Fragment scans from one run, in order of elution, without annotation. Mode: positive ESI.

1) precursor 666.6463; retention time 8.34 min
59.0633	58
236.2433	9
280.2628	9
282.2803	20
311.2967	53
337.2720	29
339.2872	15
340.2929	26
341.3011	14
369.2925	8
369.3474	64
395.3152	12
561.4905	10
590.5807	19
629.5307	9
630.6152	45
631.5586	184
631.6101	11
648.6249	163
649.5134	9
649.5469	9
666.6423	999

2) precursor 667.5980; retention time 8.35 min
59.0630	561
195.0308	54
253.0850	82
265.2708	50
266.2515	76
310.2969	54
311.2936	86
312.2947	118
369.3482	178
370.3576	139
473.2566	84
473.2658	90
562.5154	92
591.5916	107
604.5958	76
622.6133	77
631.6200	162
632.5480	298
632.5757	363
649.6219	867
650.2906	59
667.5990	999

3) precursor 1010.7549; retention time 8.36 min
184.0730	130
815.6957	140
816.7009	999

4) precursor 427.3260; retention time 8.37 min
81.0755	12
101.0562	14
136.9311	21
162.9442	85
180.9553	36
195.0365	13
232.9882	62
240.0273	28
243.1522	7
264.2708	115
265.2746	29
308.2169	32
324.3229	65
406.3248	54
410.2813	109
418.3183	127
427.3264	999

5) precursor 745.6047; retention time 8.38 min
59.0626	740
184.0719	999
195.0398	184
604.5359	650
604.5620	433

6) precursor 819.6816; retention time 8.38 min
184.0736	630
185.0755	226
186.0770	205
187.0789	55
760.5971	54
761.5853	999
801.6495	47
801.6796	128
801.7037	77
802.6957	41
815.7040	176
816.6929	53

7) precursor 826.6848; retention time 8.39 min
184.0732	323
654.6135	135
768.5837	42
778.6079	295
815.6960	999
816.7028	75

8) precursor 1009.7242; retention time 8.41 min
184.0729	128
815.6984	999
1009.7225	237

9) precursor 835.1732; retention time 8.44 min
184.0732	39
392.3878	9
474.3737	13
614.6134	20
615.6242	17
632.6202	13
633.6321	23
693.6063	12
775.5012	9
776.5837	33
776.6155	18
794.5876	10
805.1375	26
805.6380	59
806.1232	16
815.6968	52
816.6860	13
832.4674	14
832.5200	11
832.5848	13
832.9636	9
835.1729	999

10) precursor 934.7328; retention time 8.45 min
184.0742	67
876.6818	999
934.7339	253

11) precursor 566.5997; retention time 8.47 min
59.0625	172
195.0342	61
196.0391	23
254.2866	21
264.2660	29
295.2927	18
300.3190	24
310.3083	27
311.3042	21
371.0580	43
372.0571	115
372.2258	21
372.3436	29
476.3094	63
531.5020	17
531.5328	39
548.5339	50
548.5670	25
549.3362	44
549.5222	156
549.5818	20
566.5950	999

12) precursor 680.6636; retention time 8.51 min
59.0633	157
264.2664	18
381.2974	34
383.3120	13
409.3302	54
435.3485	12
495.2632	29
547.4714	23
551.3271	33
575.5005	35
604.6025	43
607.3893	42
662.6481	20
663.4510	117
680.6629	999

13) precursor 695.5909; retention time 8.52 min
59.0641	80
265.2747	51
580.5351	999
632.6201	144
654.3123	101
695.5831	651

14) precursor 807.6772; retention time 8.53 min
59.0621	60
184.0725	147
185.0752	11
508.4040	21
520.4468	10
533.4330	12
534.4277	16
578.5082	10
624.5043	36
624.5668	53
645.5293	27
645.5518	15
645.5961	17
747.5016	14
747.5816	25
747.6063	40
748.4716	25
748.5224	21
748.5447	40
748.5710	10
805.0160	10
807.6753	999

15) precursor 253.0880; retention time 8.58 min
59.0634	428
116.9684	642
134.9785	50
195.0368	999

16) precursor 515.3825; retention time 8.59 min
59.0651	208
195.0483	275
237.0792	76
352.8630	370
454.9554	315
454.9799	999
458.7683	317

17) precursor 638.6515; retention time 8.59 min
59.0626	47
223.0497	29
266.2847	31
311.2895	67
339.2956	655
509.1960	173
517.3333	65
565.2417	68
565.2599	136
597.4552	117
603.5255	641
603.5454	347
620.6194	119
621.2819	95
621.3083	654
638.6420	999

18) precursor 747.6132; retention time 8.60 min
59.0617	89
233.1547	17
262.2533	49
264.2682	27
347.1745	37
403.2387	45
429.3559	17
459.3138	72
612.6017	21
630.6135	409
648.6299	130
687.5230	22
747.6163	999

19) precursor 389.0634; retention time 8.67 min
116.9682	278
195.0363	999
371.0536	255
389.0650	70

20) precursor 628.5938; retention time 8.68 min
177.1119	12
313.2728	24
327.2889	35
329.2228	10
341.3027	51
355.2801	8
355.3246	8
411.3505	14
415.2411	8
415.2736	8
593.5461	179
593.5799	27
610.6259	33
628.5958	999

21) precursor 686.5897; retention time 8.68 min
101.0641	10
195.0298	28
341.0113	19
492.9600	22
651.3855	6
686.5864	999

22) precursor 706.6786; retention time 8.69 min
59.0629	106
262.2561	20
333.2796	64
339.2915	66
385.3413	12
407.3171	137
409.3286	124
411.3459	31
433.3260	57
435.3441	96
437.3604	28
461.3662	15
547.4741	149
573.4904	76
601.5259	139
607.6090	27
630.6187	69
648.6343	22
671.5608	70
689.5697	90
704.4175	22
706.6782	999

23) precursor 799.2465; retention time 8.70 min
59.0625	41
184.0749	81
217.0177	621
411.0442	999
587.0593	153
605.0780	382
799.2557	117

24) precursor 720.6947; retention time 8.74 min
59.0633	83
184.0745	23
423.3614	13
579.5319	215
605.4434	10
632.4889	10
644.6323	22
703.4738	13
703.6069	13
720.6942	999

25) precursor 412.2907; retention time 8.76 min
59.0508	75
59.0642	113
87.0456	121
100.1154	116
146.8723	66
175.1312	62
195.0332	116
217.0184	916
218.0213	966
232.9826	301
250.9957	103
261.1746	88
274.9440	176
293.0013	382
310.9768	375
352.0510	258
367.2766	174
371.1643	185
395.2545	413
395.2689	465
395.3043	67
412.2865	999

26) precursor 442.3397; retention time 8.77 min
59.0519	159
117.0923	178
175.1335	211
233.1717	61
291.2056	76
382.1878	181
425.3086	999
425.3542	49
442.3397	856

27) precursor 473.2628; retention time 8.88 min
59.0630	315
116.9691	103
134.9807	28
195.0362	513
237.0833	465
279.0912	133
473.2698	999

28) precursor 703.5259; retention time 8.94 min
184.0722	168
643.4471	19
658.9025	10
668.1801	30
701.2787	30
703.5269	999

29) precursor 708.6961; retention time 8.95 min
59.0632	185
264.2677	16
409.3290	130
411.3445	101
435.3452	118
437.3600	45
463.3709	9
547.4708	12
575.4999	171
603.5312	60
632.6306	59
650.6425	15
708.6913	999

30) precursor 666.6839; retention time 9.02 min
59.0629	105
135.1222	6
217.1049	10
298.3048	21
311.2896	12
313.2628	10
369.3508	89
575.5105	29
590.6409	8
608.6310	16
613.3873	8
630.6200	10
630.6324	16
631.5117	6
631.5599	30
631.5751	5
648.6511	100
649.3182	8
649.5565	13
649.6292	10
664.5569	8
666.6823	999

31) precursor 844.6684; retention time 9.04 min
116.9686	25
184.0735	92
195.0355	464
786.5955	287
844.6673	999

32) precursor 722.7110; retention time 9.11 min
59.0633	90
113.0986	12
369.3518	94
423.3495	42
425.3622	35
437.3572	29
449.3580	32
477.3969	24
547.4730	17
561.4826	16
575.5002	30
579.3577	17
589.5216	20
607.5642	14
646.6392	21
659.6509	16
671.5719	13
687.4809	20
704.6888	72
705.4823	15
705.5110	50
722.7106	999

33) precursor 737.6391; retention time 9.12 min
59.0618	41
400.3374	17
437.3495	77
438.3629	18
439.3688	58
462.3676	27
463.3854	50
464.3777	57
465.3845	18
575.4984	83
576.4995	27
576.5220	20
577.4945	92
577.5141	60
578.5074	200
578.5402	15
579.5375	54
702.5821	28
720.5090	28
720.5274	73
720.5981	50
737.6342	999

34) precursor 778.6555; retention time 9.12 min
59.0606	19
221.0480	87
461.2989	28
473.3154	33
473.3323	51
489.3256	37
491.3382	40
547.4714	130
549.4872	107
551.5091	44
575.5056	174
577.5197	359
709.3800	67
710.3814	70
725.6122	42
731.6042	62
743.6215	432
743.6669	28
760.6636	20
761.6197	90
761.6533	20
778.6559	999

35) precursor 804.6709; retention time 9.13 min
184.0721	79
493.4211	77
495.4322	47
517.4346	16
521.4599	88
531.4025	22
545.4579	21
547.4693	26
549.4927	22
559.4367	18
573.4869	141
575.5040	245
577.5252	19
601.5231	60
603.5413	27
621.4780	77
745.4808	83
746.6017	12
769.6299	25
787.6359	53
787.6669	15
804.6733	999

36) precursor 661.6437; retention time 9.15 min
346.3340	71
360.3513	91
626.6106	999
661.6423	140

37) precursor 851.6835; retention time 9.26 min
59.0636	67
116.9694	17
152.9899	23
184.0737	47
195.0354	309
536.4833	28
563.5245	25
564.5010	14
577.5236	17
579.5152	17
680.6061	18
681.6165	41
791.5650	20
816.6766	41
851.6816	999

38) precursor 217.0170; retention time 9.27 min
55.0566	22
69.0333	10
83.0489	58
85.0623	15
98.9744	8
98.9820	24
101.0601	14
111.0438	59
113.0686	13
115.9633	44
129.0599	42
133.9735	28
155.0723	189
157.9709	10
157.9769	15
173.0830	162
175.9862	86
199.0981	58
217.0188	999

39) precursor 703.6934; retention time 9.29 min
184.0729	34
281.2865	12
300.3014	8
360.3519	85
615.4761	8
638.5762	15
640.6266	185
703.6953	999

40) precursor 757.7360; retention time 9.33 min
83.0889	12
100.1130	277
184.0667	14
184.0746	25
195.0390	13
337.2423	78
338.2434	71
355.2505	24
356.2531	28
397.2967	22
398.3091	37
578.5178	15
603.5134	11
696.5972	32
697.5461	12
697.5869	223
757.7433	999

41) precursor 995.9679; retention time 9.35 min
195.0332	43
253.0882	136
337.1043	64
338.1885	72
338.3434	556
360.3544	51
640.6221	999
658.6334	42
801.6054	46
801.6633	77
801.6852	236
978.8095	44
995.9715	361

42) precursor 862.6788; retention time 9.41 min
517.4213	192
541.4242	105
543.4376	146
547.4717	45
549.4819	143
551.4975	55
563.4631	975
565.4233	59
565.4803	634
567.4414	56
575.5014	932
577.5178	309
589.4813	999
591.4949	361
595.4677	85
597.4847	51
603.5322	216
621.4786	74
623.4936	58
647.4988	83
845.6608	101
845.7134	362

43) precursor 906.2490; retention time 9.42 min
59.0613	8
184.0707	17
207.0334	10
221.0870	40
281.0505	28
295.0994	11
341.0126	41
355.0690	110
429.0875	172
489.0344	9
503.0971	11
575.4966	12
576.5037	8
577.5181	8
595.4638	18
623.5121	21
651.1367	9
889.2195	11
889.2486	13
906.2520	999

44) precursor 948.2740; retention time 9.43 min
59.0628	82
60.0624	11
910.8058	11
948.2828	999

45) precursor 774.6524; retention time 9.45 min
184.0745	50
264.2695	51
453.3878	38
475.3809	26
477.3944	49
479.4067	57
500.4789	19
501.3870	52
502.4968	28
503.4166	18
505.4211	21
515.4056	27
535.4746	19
561.4892	35
563.5064	28
573.4845	155
591.5240	23
599.5045	17
756.7208	260
757.6013	19
757.6328	23
774.6541	999

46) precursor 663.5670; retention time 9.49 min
161.1307	29
179.1478	41
243.2106	28
277.2151	114
295.2245	204
369.3499	509
439.1981	20
495.2640	123
551.3188	70
607.3618	30
607.4026	105
663.5593	999

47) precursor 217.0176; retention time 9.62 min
55.0560	32
57.9356	9
59.0518	10
83.0508	75
98.9751	39
101.0801	9
111.0432	60
115.9629	36
127.0758	31
133.9767	38
155.0699	151
157.9728	22
158.0135	20
173.0778	52
173.0914	43
175.0002	28
175.9867	82
199.1048	12
217.0195	999

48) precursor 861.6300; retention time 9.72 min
549.4853	546
550.4893	999
574.4902	44
575.5000	112
576.5036	267
577.5159	50
578.5164	118
588.4665	48
844.7051	271
861.6171	101

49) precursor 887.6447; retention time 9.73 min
573.4852	44
574.4887	78
575.5008	223
576.5015	386
588.4677	20
599.5012	41
600.5046	105
601.5142	78
602.5162	193
870.7204	110
872.6790	27
887.6455	999

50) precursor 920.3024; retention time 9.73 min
221.0818	210
295.1053	92
355.2829	59
369.1193	172
467.3703	68
574.4891	45
575.5071	221
577.5274	45
597.4615	107
597.5002	46
599.4926	61
601.5132	154
603.5251	375
604.5417	154
605.5374	93
620.5395	196
623.4752	47
647.4802	64
775.6522	105
838.6249	55
885.7915	243
920.3035	999

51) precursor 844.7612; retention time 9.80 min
261.2215	67
262.2245	52
543.4373	41
544.4424	99
545.4531	317
546.4574	651
547.4623	893
548.4733	832
549.4771	851
571.4666	168
572.4725	600
573.4759	754
574.4861	174
575.4897	219
597.4808	83
598.4860	372
599.4911	609
600.5029	207
601.5068	259
786.5920	50
809.6884	164
827.6985	999

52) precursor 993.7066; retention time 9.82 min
195.0355	999
647.4946	182
648.5004	461
671.4969	60
672.5102	69
696.4904	51
976.7528	77

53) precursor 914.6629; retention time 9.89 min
340.2959	23
573.4864	26
575.5028	47
576.5010	31
577.5173	153
578.5216	47
579.5214	56
599.4991	36
600.5009	28
601.5164	223
602.5200	422
603.5242	543
604.5361	226
605.5413	257
615.4844	68
617.5109	26
626.5233	35
627.5246	59
879.7324	30
897.7400	330
914.6599	999

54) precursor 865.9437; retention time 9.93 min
548.4714	102
549.4772	103
550.4899	236
551.4950	219
552.5006	416
553.5091	234
554.5073	184
566.4813	68
576.5042	206
577.4987	340
578.5120	999
579.5197	591
579.5542	95
580.5201	573
590.4796	85
591.4816	128
592.4943	133
592.5273	75
606.5416	119
807.5645	62
848.7062	102
848.7300	150

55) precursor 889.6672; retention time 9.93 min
573.4858	20
574.4877	34
575.5035	81
576.5045	182
577.5100	24
578.5187	34
589.4841	9
590.4865	12
592.4836	10
601.5132	95
602.5197	211
603.5338	46
604.5345	110
615.5081	12
872.7341	45
874.6897	23
889.6614	999

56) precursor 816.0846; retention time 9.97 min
184.0736	999
205.1587	53
233.1895	47
495.4484	55
516.5222	54
521.4565	89
535.4604	82
543.4431	192
545.4497	64
549.4844	315
549.5045	61
551.5067	106
573.4921	43
575.5085	100
577.5253	200
758.5671	98
798.7721	131
799.6648	111
813.1169	41

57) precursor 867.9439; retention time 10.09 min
495.4390	270
521.4570	936
523.4765	909
547.4702	90
549.4821	758
550.4885	257
551.5006	385
552.4919	130
563.7875	173
563.8124	80
564.7941	89
565.8066	88
577.5173	433
577.5407	123
578.5129	590
579.5182	930
580.5286	999
595.4600	168
607.5392	79
611.8915	95
809.5707	153
850.7216	121

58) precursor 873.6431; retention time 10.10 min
261.2194	46
262.2247	51
263.2314	44
572.4725	81
573.4790	236
574.4855	497
575.4927	794
576.5000	998
577.5068	755
578.5097	582
597.4835	50
598.4893	227
599.4915	549
600.4980	639
601.5070	330
602.5114	281
603.5223	60
604.5269	50
838.7224	117
855.7346	59
856.7349	999
870.9490	44

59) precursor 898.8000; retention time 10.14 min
574.4877	49
575.4952	89
576.5060	89
577.5076	103
597.4843	136
598.4900	454
599.4960	736
600.5052	711
601.5103	957
602.5205	530
603.5240	609
624.5040	53
625.5082	87
626.5172	63
627.5234	84
863.7329	109
881.7471	999
895.8862	49

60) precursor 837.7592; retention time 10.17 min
59.0632	98
184.0735	69
521.4463	14
549.4910	30
564.5162	15
575.5041	15
576.5076	15
577.5135	18
583.4643	16
609.4847	23
778.6274	17
820.7769	13
837.7524	999

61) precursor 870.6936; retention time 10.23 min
269.2260	52
285.2235	45
287.2385	75
311.2583	42
313.2751	138
523.4713	223
549.4871	999
551.5032	557
571.4709	172
573.4872	257
575.5026	362
577.5186	113
597.4871	731
599.5020	287
601.5179	50
603.5330	176
625.5169	96
835.7161	45
853.7263	449

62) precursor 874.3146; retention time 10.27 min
573.4863	157
574.4899	370
575.5000	590
576.5043	999
577.5098	397
578.5205	195
579.5236	61
599.5020	293
600.5052	758
601.5111	340
602.5209	253
603.5250	88
856.7445	280
857.7474	197

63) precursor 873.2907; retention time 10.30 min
261.2207	53
263.2369	44
313.2730	43
573.4856	540
574.4896	256
575.4998	999
576.5042	455
577.5164	486
578.5201	238
599.5004	896
600.5053	426
601.5167	270
602.5203	142
838.7296	41
855.7401	249
856.7435	271

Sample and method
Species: Homo sapiens
Method: positive mode
Material: serum
Time: baseline
Clinical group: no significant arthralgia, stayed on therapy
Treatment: before aromatase inhibitor therapy
Dataset: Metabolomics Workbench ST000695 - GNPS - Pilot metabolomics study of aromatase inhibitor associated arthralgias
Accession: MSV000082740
